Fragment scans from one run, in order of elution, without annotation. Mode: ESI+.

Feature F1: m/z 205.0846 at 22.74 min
S (over 50%): 149.0621 | M (15 to 50%): 135.1690

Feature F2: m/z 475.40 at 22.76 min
S (over 50%): 419.2119 | M (15 to 50%): 363.2759 | W (up to 15%): 321.2603; 364.2552; 401.1779; 403.3850; 457.3865; 460.3978; 466.4414

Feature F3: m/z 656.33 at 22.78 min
S (over 50%): 639.3657 | W (up to 15%): 580.6910; 598.4378; 600.3387; 611.4810; 637.3541; 638.5750

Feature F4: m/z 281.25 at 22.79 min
S (over 50%): 263.2610 | M (15 to 50%): 197.1862; 207.1656; 235.2847; 245.2099; 264.2516 | W (up to 15%): 151.1357; 165.1787; 179.2118; 246.2367

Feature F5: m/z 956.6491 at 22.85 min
S (over 50%): 309.2773 | M (15 to 50%): 171.1373; 227.1997 | W (up to 15%): 99.0434; 111.0435; 133.0854; 155.0697; 199.1685

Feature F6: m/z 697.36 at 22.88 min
S (over 50%): 309.2772; 310.2808 | W (up to 15%): 102.1271; 133.0853; 177.1112; 283.2612

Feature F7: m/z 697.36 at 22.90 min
S (over 50%): 680.5456 | M (15 to 50%): 309.2936; 310.3031; 679.5898 | W (up to 15%): 283.3145; 323.3342; 610.4172; 637.2792; 639.4528; 678.6556

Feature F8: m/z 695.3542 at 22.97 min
S (over 50%): 678.6018; 686.9694 | M (15 to 50%): 635.6447; 677.7859 | W (up to 15%): 283.3017; 284.3232; 619.6365; 634.3066; 639.5514; 659.5886

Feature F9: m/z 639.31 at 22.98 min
S (over 50%): 583.2466 | M (15 to 50%): 527.1846; 582.2435; 639.3107 | W (up to 15%): 369.1810; 393.0846; 394.0883; 395.0898; 526.1816; 611.3239

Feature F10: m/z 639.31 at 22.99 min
S (over 50%): 583.3176 | M (15 to 50%): 582.5200; 611.3914 | W (up to 15%): 527.2491; 583.9562

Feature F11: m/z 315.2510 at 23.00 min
S (over 50%): 101.0471; 199.0955; 200.1048 | M (15 to 50%): 57.0207; 99.1381; 102.0446; 218.1642 | W (up to 15%): 58.0786; 217.1928; 280.3264

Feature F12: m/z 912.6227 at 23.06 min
S (over 50%): 309.2773 | M (15 to 50%): 171.1373; 227.1997 | W (up to 15%): 99.0434; 111.0435; 133.0854; 155.0695; 199.1685; 283.0179

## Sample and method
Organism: Homo sapiens
Acquired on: LTQ Orbitrap Velos
Preparation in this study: MPLEx chloroform/methanol extraction, lipid (organic) phase analysed by LC-MS/MS on LTQ Orbitrap Velos, HSS T3 column, positive mode.
This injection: time: 0 h; extract: MPLEx chloroform phase (lipids); method: lipidomics, positive mode, HSS T3 column, LTQ Orbitrap Velos; material: primary human microvascular endothelial cells; treatment: icMERS-CoV infection
Data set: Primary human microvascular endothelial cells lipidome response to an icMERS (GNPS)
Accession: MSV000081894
